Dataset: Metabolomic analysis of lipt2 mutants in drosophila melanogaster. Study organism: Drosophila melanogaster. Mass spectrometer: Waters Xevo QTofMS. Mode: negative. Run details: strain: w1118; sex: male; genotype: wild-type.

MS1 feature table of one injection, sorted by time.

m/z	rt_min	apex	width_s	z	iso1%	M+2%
214.050	0.43	6.4e1	5	-	-	-
127.053	0.43	3.5e1	7	-	-	-
179.057	0.44	8.0e2	5	1	8	-
89.026	0.44	1.7e2	6	-	-	-
101.026	0.44	1.6e2	5	-	-	-
71.015	0.44	1.5e2	5	-	-	-
113.027	0.44	1.2e2	6	-	-	-
430.158	0.44	1.1e2	5	-	-	-
131.043	0.44	9.5e1	4	-	-	-
239.079	0.44	9.3e1	6	-	-	-
119.037	0.44	9.2e1	6	-	-	-
501.124	0.44	7.8e1	4	-	-	-
298.120	0.44	5.2e1	4	-	-	-
225.065	0.44	4.6e1	6	-	-	-
149.047	0.44	2.8e1	5	-	-	-
416.144	0.44	2.2e1	4	-	-	-
376.105	0.45	8.4e2	6	1	17	-
466.127	0.45	6.4e2	4	1	20	10
718.224	0.45	3.3e2	4	-	-	-
487.178	0.45	1.8e2	5	-	-	-
161.048	0.45	1.0e2	6	-	-	-
164.039	0.45	7.8e1	6	-	-	-
143.037	0.45	6.1e1	6	-	-	-
506.158	0.45	5.0e1	4	-	-	-
753.214	0.45	2.8e1	4	-	-	-
87.007	0.45	1.7e1	5	-	-	-
401.133	0.46	5.4e2	6	1	17	-
294.122	0.46	9.9e1	5	-	-	-
387.118	0.46	9.5e1	8	-	-	-
808.255	0.46	7.8e1	4	-	-	-
114.057	0.47	5.3e2	6	1	9	-
456.176	0.47	1.5e2	4	-	-	-
341.110	0.47	8.9e1	8	-	-	-
649.199	0.47	4.0e1	5	-	-	-
559.168	0.49	5.9e1	6	-	-	-
177.043	0.49	3.6e1	5	-	-	-
482.131	0.50	1.0e2	4	-	-	-
323.085	0.50	5.8e1	6	-	-	-
320.079	0.50	5.4e1	5	-	-	-
129.021	0.50	3.0e1	6	-	-	-
99.010	0.50	2.8e1	8	-	-	-
666.214	0.50	1.8e1	6	-	-	-
242.083	0.51	2.3e2	8	1	11	-
228.068	0.51	6.4e1	8	-	-	-
226.999	0.51	2.6e1	6	-	-	-
140.013	0.52	3.5e2	8	-	-	-
242.080	0.52	1.9e2	8	1	13	-
168.044	0.52	1.6e2	7	-	-	-
78.960	0.52	7.4e1	8	-	-	-
228.063	0.54	4.9e1	6	-	-	-
116.071	0.54	4.9e1	7	-	-	-
217.003	0.60	7.1e1	5	-	-	-
156.990	0.60	5.6e1	17	-	-	-
215.112	0.60	1.7e1	3	-	-	-
202.987	0.64	1.8e1	6	-	-	-
127.001	0.66	4.3e1	15	-	-	-
179.059	0.66	1.9e1	6	-	-	-
141.017	0.67	1.3e2	18	-	-	-
202.991	0.68	2.1e1	3	-	-	-
146.079	0.68	2.1e1	6	-	-	-
180.067	0.70	2.0e2	5	-	-	-
217.006	0.72	6.9e1	11	-	-	-
156.995	0.72	4.2e1	5	-	-	-
96.972	0.79	2.2e1	5	-	-	-
253.072	0.80	7.3e2	5	1	8	-
507.151	0.80	1.5e2	4	-	-	-
78.958	0.80	3.1e1	5	-	-	-
130.087	0.81	1.6e2	7	1	6	-
146.046	0.86	1.7e3	6	1	6	-
102.056	0.87	6.5e1	6	-	-	-
118.920	0.87	2.1e1	6	-	-	-
132.030	0.88	7.9e2	6	1	7	-
128.034	0.88	1.6e2	6	1	8	-
88.041	0.88	4.7e1	6	-	-	-
115.003	0.88	3.3e1	6	-	-	-
386.112	0.88	1.7e1	5	-	-	-
333.061	0.89	5.3e1	6	-	-	-
148.056	0.89	1.9e1	4	-	-	-
258.042	0.92	2.9e1	6	-	-	-
202.987	0.96	1.9e1	7	-	-	-
127.004	0.99	2.0e1	3	-	-	-
89.024	1.00	1.8e1	4	-	-	-
277.055	1.01	3.0e1	6	-	-	-
165.038	1.01	2.6e1	7	-	-	-
71.015	1.01	1.7e1	5	-	-	-
391.112	1.02	5.7e2	3	1	15	-
129.019	1.02	1.2e2	5	-	-	-
177.042	1.02	6.8e1	5	-	-	-
75.008	1.02	1.9e1	4	-	-	-
101.024	1.02	1.7e1	6	-	-	-
195.050	1.03	7.8e3	5	-	-	-
293.030	1.03	3.5e2	3	-	-	-
197.056	1.03	2.0e2	6	-	-	-
176.937	1.03	1.5e2	4	-	-	-
177.037	1.03	5.1e1	7	-	-	-
96.970	1.06	7.4e2	6	-	-	-
195.298	1.06	3.9e2	6	-	-	-
78.960	1.06	1.0e2	8	-	-	-
135.028	1.06	2.4e1	6	-	-	-
183.017	1.07	1.7e2	4	-	-	-
